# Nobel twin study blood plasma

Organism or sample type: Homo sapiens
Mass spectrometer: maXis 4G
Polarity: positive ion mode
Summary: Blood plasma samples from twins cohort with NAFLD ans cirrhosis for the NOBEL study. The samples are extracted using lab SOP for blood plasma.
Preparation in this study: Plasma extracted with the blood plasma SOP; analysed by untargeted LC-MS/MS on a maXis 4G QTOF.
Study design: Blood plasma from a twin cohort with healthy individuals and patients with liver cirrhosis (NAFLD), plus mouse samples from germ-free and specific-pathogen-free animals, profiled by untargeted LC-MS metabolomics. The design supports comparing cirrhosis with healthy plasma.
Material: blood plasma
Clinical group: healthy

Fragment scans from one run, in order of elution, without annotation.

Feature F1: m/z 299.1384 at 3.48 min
297.161 100
193.136 91
81.068 83
109.098 81
223.052 81
151.054 80
212.128 80
224.172 78
239.233 78
183.069 69
196.044 68
208.101 66
182.093 61
271.875 61

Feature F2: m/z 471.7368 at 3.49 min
86.096 100
132.101 49
245.186 25
159.090 15
296.150 14
110.073 13
169.071 12
324.150 10
297.143 10
167.093 9
453.184 9
216.100 7
392.206 6
397.180 6

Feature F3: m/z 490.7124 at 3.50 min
490.711 100
130.065 46
351.907 42
207.021 40
267.066 40
202.107 38
280.090 37
131.068 35
334.118 35
453.277 33
416.657 32
198.023 31
423.258 31
463.087 31

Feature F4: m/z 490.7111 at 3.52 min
490.710 100
110.071 13
130.066 11
86.097 11
434.168 7
373.148 7
223.033 7
475.727 7
365.998 6
165.072 6
355.092 6
239.091 5
482.209 5
216.982 5

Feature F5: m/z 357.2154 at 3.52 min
250.155 100
357.215 54
216.124 42
123.118 36
143.095 36
202.108 15
217.128 10
99.048 10
159.065 9
81.071 9
115.040 8
156.101 8
227.136 7
184.134 7

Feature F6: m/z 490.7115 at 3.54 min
490.713 100
110.071 17
86.096 14
481.711 12
488.275 12
288.142 11
253.054 10
320.119 9
339.105 9
436.171 9
123.042 8
343.216 8
396.160 8
318.128 8

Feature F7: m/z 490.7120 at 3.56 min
490.712 100
130.064 32
469.175 21
354.124 17
169.063 17
110.071 16
168.035 15
322.071 15
247.957 14
439.502 13
302.754 13
434.026 13
195.094 12
324.148 12

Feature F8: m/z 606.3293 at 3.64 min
606.330 100
541.289 16
201.125 15
484.226 15
475.240 14
352.986 13
361.696 13
396.206 13
199.069 11
573.800 11
563.208 11
173.127 10
544.809 10
479.172 10

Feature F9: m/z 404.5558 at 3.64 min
86.096 100
132.100 42
159.088 36
130.064 35
361.696 21
112.085 20
140.077 17
396.191 17
243.213 15
87.099 15
110.070 14
386.174 12
143.090 12
217.095 12

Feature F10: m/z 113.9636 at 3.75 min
113.963 100
88.025 20
98.008 20
101.025 16
90.947 14

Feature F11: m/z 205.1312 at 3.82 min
205.134 100
178.116 16
196.132 11
144.989 9
100.993 7
123.045 6
182.070 5
92.036 5
136.957 5
128.986 5
139.002 4
163.099 4
85.008 4
98.984 4

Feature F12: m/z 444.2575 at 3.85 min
233.078 100
123.114 56
283.111 36
230.136 36
316.123 34
259.091 31
287.109 30
298.200 30
185.043 29
267.156 29
299.136 29
357.050 29
300.853 28
275.087 26

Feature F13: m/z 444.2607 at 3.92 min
444.264 100
230.141 56
159.058 21
187.115 20
216.126 19
86.094 14
267.057 12
347.033 12
225.045 11
309.161 11
239.921 11
173.079 11
398.110 11
84.076 10

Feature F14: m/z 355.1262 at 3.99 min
355.129 100
323.104 70
324.106 28
273.047 17
244.132 17
158.915 16
256.980 15
255.205 14
275.060 14
299.074 14
236.129 13
295.151 13
173.142 13
230.136 13

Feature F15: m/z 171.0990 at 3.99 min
171.099 100
84.959 20
131.936 17
116.067 10
137.991 10
166.988 10
97.065 10
123.012 9
111.046 9
117.074 9
86.018 9
119.018 8
153.102 8
157.073 8

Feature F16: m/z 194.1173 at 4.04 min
194.120 100
135.047 44
163.047 25
119.085 17
159.020 17
84.991 17
189.043 13
149.016 12
147.080 11
121.964 10
170.987 10
176.991 9
148.987 9
158.990 9

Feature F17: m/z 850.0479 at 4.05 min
808.003 100
237.136 17
309.145 17
503.081 15
225.935 14
154.930 13
675.978 12
227.919 12
562.084 12
586.536 12
684.491 12
191.067 12
421.821 11
249.008 10

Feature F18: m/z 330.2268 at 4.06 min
241.097 100
301.117 97
283.108 90
226.076 30
330.230 27
213.108 20
240.092 19
284.112 18
255.109 15
229.089 15
182.082 10
127.113 10
212.091 9
185.117 9

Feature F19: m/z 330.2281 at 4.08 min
241.099 100
283.109 93
301.117 92
226.076 42
255.107 34
198.077 21
145.052 20
213.102 17
229.097 17
242.098 16
179.066 14
330.227 13
197.067 11
156.094 10

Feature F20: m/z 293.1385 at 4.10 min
293.141 100
225.104 55
81.069 37
197.106 35
239.117 34
285.129 34
240.134 32
227.123 30
211.125 29
182.088 28
219.121 25
270.149 25
211.090 24
197.068 23

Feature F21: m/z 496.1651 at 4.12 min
320.135 100
496.171 94
321.136 22
322.212 20
422.226 19
175.018 18
235.042 17
329.041 17
140.082 16
145.067 16
192.878 16
321.193 16
363.145 15
421.036 15

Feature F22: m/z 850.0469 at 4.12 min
808.005 100
585.267 35
175.990 21
299.930 19
570.150 17
287.122 17
323.135 17
645.236 17
227.929 16
696.176 16
674.597 16
305.211 15
697.187 15
285.127 15

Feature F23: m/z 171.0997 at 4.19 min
171.099 100
84.959 23
143.996 18
146.996 13
148.065 12
167.945 12
154.126 11
93.068 11
153.114 11
130.969 10
157.017 10
117.056 9
125.134 9
147.991 9

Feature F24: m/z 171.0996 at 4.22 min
171.098 100
165.012 16
115.044 12
93.092 11
157.074 10
128.049 9
132.003 9
111.075 9
128.987 7
143.053 7
153.023 7
150.014 7
143.996 6
128.017 5

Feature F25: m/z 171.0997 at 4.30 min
171.099 100
147.997 12
135.105 9
111.033 9
139.056 8
96.046 8
100.992 8
146.993 8
86.972 7
153.127 7
128.994 7
126.967 7
93.068 7
150.017 7

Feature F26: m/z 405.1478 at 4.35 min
201.055 100
284.128 11
202.058 10
171.043 9
143.047 8
115.054 8
405.151 6
173.059 4

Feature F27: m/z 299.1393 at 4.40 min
299.136 100
191.107 26
211.122 26
179.104 25
123.081 24
241.094 20
125.100 19
196.107 19
291.138 19
223.089 19
260.171 18
225.099 18
283.268 18
250.159 17

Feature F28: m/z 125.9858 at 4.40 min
84.959 100
81.069 10
102.970 8

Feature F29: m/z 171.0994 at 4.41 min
171.098 100
83.087 13
121.016 12
129.934 11
149.937 11
131.926 10
110.070 10
125.096 10
128.989 9
88.014 9
111.080 9
102.971 9
139.073 8
83.066 6

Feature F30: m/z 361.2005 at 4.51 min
361.204 100
129.070 22
229.047 19
152.061 18
238.029 18
181.086 17
77.002 16
291.044 16
147.959 16
164.117 16
247.031 16
182.897 15
218.132 15
196.913 14

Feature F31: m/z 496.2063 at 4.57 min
303.133 100
354.277 49
304.138 39
164.072 32
243.115 28
372.294 28
134.061 27
330.109 25
255.107 22
305.148 22
301.115 21
306.118 21
283.113 20
285.141 20

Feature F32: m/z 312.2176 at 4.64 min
312.215 100
111.080 17
109.104 16
238.116 12
202.110 12
243.100 10
271.085 10
180.958 10
236.138 9
167.143 9
224.885 9
237.144 9
255.120 9
306.923 9

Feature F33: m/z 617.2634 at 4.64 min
540.008 100
267.940 65
391.982 52
477.996 50
478.201 47
480.227 47
289.939 43
413.972 36
584.262 31
520.003 27
229.925 25
407.107 25
309.956 23
331.947 22

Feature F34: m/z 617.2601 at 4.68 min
227.923 100
480.219 92
289.942 71
475.999 70
481.220 70
212.921 65
245.936 65
329.959 60
229.922 58
86.098 51
417.133 51
265.943 49
304.885 49
311.196 47

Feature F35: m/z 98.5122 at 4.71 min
96.010 100
87.004 56
77.999 26
95.031 16
86.014 10

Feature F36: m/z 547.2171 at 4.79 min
547.219 100
372.190 21
325.171 19
371.181 19
440.889 13
529.230 13
489.001 13
220.103 12
389.092 12
527.203 12
184.072 11
280.106 11
501.221 11
199.016 11

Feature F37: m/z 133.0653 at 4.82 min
133.066 100
86.097 29
121.039 9
88.999 7
118.054 7
90.902 6
118.965 6
79.055 5
103.056 3

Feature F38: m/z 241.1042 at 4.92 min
141.961 100
177.168 72
79.000 61
207.998 61
143.035 60
215.032 56
181.059 47
207.120 47
175.029 46
197.110 46
125.050 44
166.096 44
135.001 43
203.084 35

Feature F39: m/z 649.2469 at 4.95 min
647.270 100
253.098 77
299.142 75
329.149 41
301.114 40
514.176 37
325.123 37
271.104 32
200.906 29
253.128 27
629.294 27
215.118 27
630.269 27
313.129 25

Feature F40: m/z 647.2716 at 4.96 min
647.269 100
299.138 92
271.106 63
313.115 54
329.145 51
253.105 50
300.143 40
629.270 28
378.995 25
255.110 21
466.567 20
643.986 19
153.071 18
614.278 18

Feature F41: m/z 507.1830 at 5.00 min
443.148 100
136.923 35
172.945 34
441.105 32
211.930 30
444.142 29
425.142 27
484.174 22
461.157 22
154.933 21
233.003 20
113.960 18
300.142 17
343.135 17

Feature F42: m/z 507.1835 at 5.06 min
443.142 100
136.923 43
444.148 29
211.932 20
234.944 18
343.139 16
464.112 16
407.129 15
196.955 13
426.136 13
425.128 12
484.173 12
140.068 12
441.109 11

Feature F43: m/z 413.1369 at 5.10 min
142.939 100
253.187 24
352.168 19
225.168 15
348.098 14
272.230 14
271.208 11
130.073 11
312.132 11
121.089 10
267.159 10
143.944 10
212.139 10
283.157 10

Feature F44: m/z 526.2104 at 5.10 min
443.143 100
502.177 40
136.920 40
347.188 40
425.139 36
466.174 36
363.187 34
484.160 29
348.180 27
407.117 27
142.944 26
154.934 26
311.125 26
443.063 24

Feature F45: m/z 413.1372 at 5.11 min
142.938 100
350.215 23
237.024 20
253.196 19
235.093 18
354.182 18
374.062 18
272.210 17
201.169 16
353.167 16
194.041 16
370.196 16
275.084 15
357.146 15

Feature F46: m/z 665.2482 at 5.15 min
333.110 100
315.132 54
233.091 44
188.070 28
300.157 27
315.105 27
529.232 21
124.990 20
187.087 20
267.883 20
368.841 20
192.102 19
393.967 19
440.794 18

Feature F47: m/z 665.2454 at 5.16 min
315.134 100
333.107 63
315.106 38
269.089 32
316.139 27
334.116 26
529.212 25
291.096 24
214.172 18
180.083 16
443.146 16
227.115 16
273.225 16
266.108 15

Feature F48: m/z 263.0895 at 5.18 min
263.086 100
189.080 14
187.156 13
123.043 13
207.978 13
173.032 11
164.149 10
146.996 10
207.919 10
169.961 9
251.050 9
247.170 9
81.018 8
107.080 8

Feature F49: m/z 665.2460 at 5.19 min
333.107 100
315.101 72
233.093 57
316.113 34
529.209 29
187.086 23
234.094 23
575.946 23
205.099 22
423.164 21
654.854 19
443.142 18
234.069 18
299.139 18

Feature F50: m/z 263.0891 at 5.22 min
263.091 100
188.104 10
203.069 10
217.053 9
137.095 9
198.109 8
246.137 8
187.084 8
216.998 7
117.070 7
182.091 6
95.084 5
194.078 4
130.982 4

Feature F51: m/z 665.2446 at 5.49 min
315.136 100
443.142 61
187.086 49
529.219 45
315.094 38
530.205 38
316.139 34
511.172 30
425.128 29
512.189 27
333.110 27
161.069 25
632.235 25
253.102 24

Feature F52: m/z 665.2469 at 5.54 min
315.095 100
529.207 88
333.105 81
188.070 69
315.135 69
129.103 46
530.215 40
443.143 38
233.092 37
316.139 36
231.121 33
512.205 30
629.237 27
217.091 25

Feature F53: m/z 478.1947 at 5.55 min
478.201 100
303.194 57
286.187 33
285.184 32
415.998 26
215.113 23
188.098 21
390.184 20
318.162 20
450.197 20
424.130 19
247.124 19
217.121 19
162.054 17

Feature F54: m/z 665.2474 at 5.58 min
333.108 100
315.134 98
316.141 47
232.083 40
315.094 34
120.077 31
162.050 30
233.092 30
129.102 27
663.278 26
269.091 26
187.089 24
283.108 22
631.238 22

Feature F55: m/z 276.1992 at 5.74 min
259.175 100
181.159 31
199.171 21
163.149 20
260.177 13
276.203 12
81.071 7
121.102 6
107.082 5
95.086 5
111.076 5
97.102 5
133.109 4
254.073 4

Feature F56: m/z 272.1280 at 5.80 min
201.056 100
272.126 77
135.046 34
143.048 24
115.054 18
202.057 18
171.045 18
173.061 11
159.044 9
255.170 6
134.998 6
262.122 5
232.086 4

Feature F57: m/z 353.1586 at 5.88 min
353.158 100
351.212 13
130.060 11
233.124 10
351.183 10
83.052 9
126.141 9
225.128 9
251.131 8
281.903 8
196.120 8
233.081 8
214.089 8
176.981 7

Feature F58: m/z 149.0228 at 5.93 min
149.022 100
94.022 14
80.917 13
123.077 10
121.027 8
116.025 8
126.046 4

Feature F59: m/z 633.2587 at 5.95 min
633.253 100
301.125 37
283.111 36
255.112 32
299.138 29
284.117 25
241.096 19
184.073 17
239.117 17
240.097 16
300.142 15
493.154 14
229.058 14
498.591 14

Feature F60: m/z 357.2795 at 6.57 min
357.282 100
147.117 22
85.029 17
195.177 15
297.205 12
189.165 11
213.181 11
321.250 11
134.103 11
254.039 10
152.116 10
235.174 10
185.074 9
289.119 9

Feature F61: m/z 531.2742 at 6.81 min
119.086 100
133.065 11
120.090 10
263.130 10
531.267 9
135.080 6
307.119 4

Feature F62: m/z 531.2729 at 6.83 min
119.086 100
133.065 41
118.087 30
415.216 28
531.272 20
120.088 17
288.146 15
489.134 15
211.016 15
398.195 14
131.072 14
462.219 12
282.963 11
121.093 10

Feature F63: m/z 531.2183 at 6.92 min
531.225 100
355.190 29
356.181 12
177.031 11
309.182 10
154.002 10
459.217 10
529.207 10
130.049 8
314.106 8
298.058 8
417.182 8
263.160 7
175.145 7

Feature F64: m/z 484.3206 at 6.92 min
440.333 100
484.326 58
381.261 43
335.242 22
127.031 21
186.109 18
447.210 16
185.103 14
260.954 11
133.063 11
254.150 10
330.051 10
207.029 10
147.090 9

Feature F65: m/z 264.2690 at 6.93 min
264.265 100
82.066 11
167.068 10
259.986 10
198.989 9
95.071 8
205.096 8
184.202 8
152.945 7
101.053 7
145.064 7
221.113 6
120.941 6
245.100 5

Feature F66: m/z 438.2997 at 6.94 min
438.302 100
184.073 91
185.067 10
406.228 5
358.981 5
86.095 5
317.200 5
403.303 5
311.193 4
319.302 4
399.240 4
173.059 4
418.341 4
104.108 4

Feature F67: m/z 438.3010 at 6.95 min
184.074 100
438.298 70
185.077 36
313.374 26
149.131 22
383.328 19
331.210 16
184.042 16
253.123 16
415.901 16
279.108 15
385.340 14
125.000 14
141.090 14

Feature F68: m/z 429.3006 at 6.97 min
429.297 100
215.178 12
177.163 12
199.079 11
257.232 10
203.180 10
95.088 10
226.977 10
294.190 10
97.101 9
81.069 9
340.308 9
105.070 9
265.157 9

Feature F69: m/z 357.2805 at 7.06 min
357.277 100
339.268 26
161.091 20
337.210 19
133.097 18
202.170 17
109.104 17
221.150 16
163.115 16
136.118 15
195.141 15
192.923 14
297.259 13
133.062 13

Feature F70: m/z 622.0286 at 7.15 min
622.030 100
540.004 16
312.162 11
104.107 9
331.954 5
244.923 5
564.314 5
313.167 5
247.932 5
184.071 5
245.934 4
505.231 4
309.948 4
351.966 4

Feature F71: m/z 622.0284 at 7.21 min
622.026 100
312.159 13
540.004 7
245.944 7
227.069 6
267.955 6
248.917 6
184.074 5
229.922 5
289.938 5
413.977 5
112.075 5
169.067 4
476.001 4

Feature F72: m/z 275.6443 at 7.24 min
240.099 100
256.002 82
121.103 67
237.990 66
184.074 61
83.085 48
188.922 48
87.099 41
258.001 41
241.108 39
168.084 37
214.944 37
233.092 37
145.100 36

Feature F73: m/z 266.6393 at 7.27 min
184.073 100
112.990 77
104.107 73
240.098 56
86.098 42
139.035 31
192.954 31
167.042 31
180.962 30
149.096 29
130.999 29
154.941 25
177.015 22
99.082 22

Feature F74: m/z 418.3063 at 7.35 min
418.309 100
184.072 11
179.076 7
416.203 7
342.165 6
97.065 6
165.083 6
199.006 6
371.048 6
245.147 6
162.104 5
260.125 5
314.132 5
323.095 5

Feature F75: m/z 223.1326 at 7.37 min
223.135 100
167.068 22
135.044 22
153.055 14
137.060 9
95.090 7
166.081 7
147.118 6
191.105 6
123.043 6
132.051 5
138.045 5
119.048 4
141.963 4

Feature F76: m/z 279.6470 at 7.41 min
240.099 100
184.074 98
125.000 51
86.097 28
104.106 22
181.028 19
166.064 17
118.921 16
136.932 16
162.948 15
112.991 13
180.957 11
198.970 10
241.102 10

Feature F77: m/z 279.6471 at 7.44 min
240.100 100
184.074 47
124.999 37
181.028 18
136.931 17
104.105 17
86.096 14
154.940 12
118.921 12
198.969 11
180.955 10
241.095 10
185.075 8
112.991 8

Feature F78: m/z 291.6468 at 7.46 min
184.073 100
240.099 96
86.097 67
104.104 47
124.999 38
105.111 32
136.931 30
149.016 29
180.958 28
112.990 26
181.026 25
198.966 25
118.920 24
249.183 18

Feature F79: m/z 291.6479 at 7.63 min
104.108 100
184.073 80
180.961 68
123.080 56
95.088 48
240.096 45
187.121 36
211.030 36
283.156 35
254.110 34
148.011 32
154.945 31
147.115 28
86.096 28

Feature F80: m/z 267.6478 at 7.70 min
184.074 100
240.100 80
125.001 52
104.106 35
86.096 27
98.985 25
175.152 17
243.041 15
118.920 14
151.917 13
238.162 12
181.023 12
110.105 12
185.076 12

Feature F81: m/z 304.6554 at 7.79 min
184.072 100
112.992 81
131.001 44
162.948 43
104.109 42
124.998 38
86.095 33
154.945 28
240.100 26
228.973 26
135.923 24
198.967 23
149.130 21
130.026 19

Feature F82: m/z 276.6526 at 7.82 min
104.109 100
184.074 78
118.919 69
112.991 54
95.086 43
222.947 38
246.984 36
185.086 29
136.929 28
214.946 27
158.033 26
125.002 25
162.892 23
149.012 22

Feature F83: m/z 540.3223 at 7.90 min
184.073 100
146.981 82
339.288 57
104.106 56
540.321 50
485.267 39
86.097 20
240.101 15
125.000 15
162.944 13
181.025 11
486.267 9
507.493 8
166.064 7

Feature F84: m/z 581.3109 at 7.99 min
155.009 100
339.286 59
317.077 38
269.978 28
98.983 28
564.305 27
209.113 25
297.127 24
340.301 24
419.183 23
564.331 23
524.294 22
111.042 21
347.877 21

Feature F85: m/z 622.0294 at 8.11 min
622.027 100
184.073 14
289.944 7
247.935 6
351.965 6
393.973 5
331.952 4
477.986 4
269.937 4
168.004 4
577.783 3
186.090 3
229.923 3
491.165 3

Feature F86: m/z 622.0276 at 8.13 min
622.026 100
289.944 7
540.009 6
475.991 5
477.990 5
104.108 5
212.911 5
455.987 4
184.068 4
246.918 4
282.005 4
416.962 4
290.938 4
247.931 4

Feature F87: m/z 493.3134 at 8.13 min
184.073 100
104.107 29
493.312 27
125.000 7
185.077 7
166.065 4

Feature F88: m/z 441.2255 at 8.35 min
441.227 100
421.299 12
275.151 9
361.291 9
267.135 8
367.188 8
197.076 7
203.001 7
337.183 7
385.320 7
121.101 7
137.094 7
373.032 7
257.032 6

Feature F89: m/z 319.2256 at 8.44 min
319.224 100
184.071 18
240.103 10
237.115 10
123.121 8
218.117 8
147.078 7
113.058 7
239.119 7
301.152 6
133.100 6
256.021 6
298.716 6
161.125 6

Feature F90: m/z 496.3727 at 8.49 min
184.073 100
494.361 92
104.107 85
496.367 59
240.101 14
86.096 14
125.001 13
181.026 11
185.079 10
166.062 7
478.324 7
199.041 6

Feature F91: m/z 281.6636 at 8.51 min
240.097 100
184.072 93
125.000 35
112.990 33
85.101 26
180.958 25
167.043 22
86.094 21
136.930 19
162.943 17
131.005 16
118.921 16
95.084 14
271.154 14
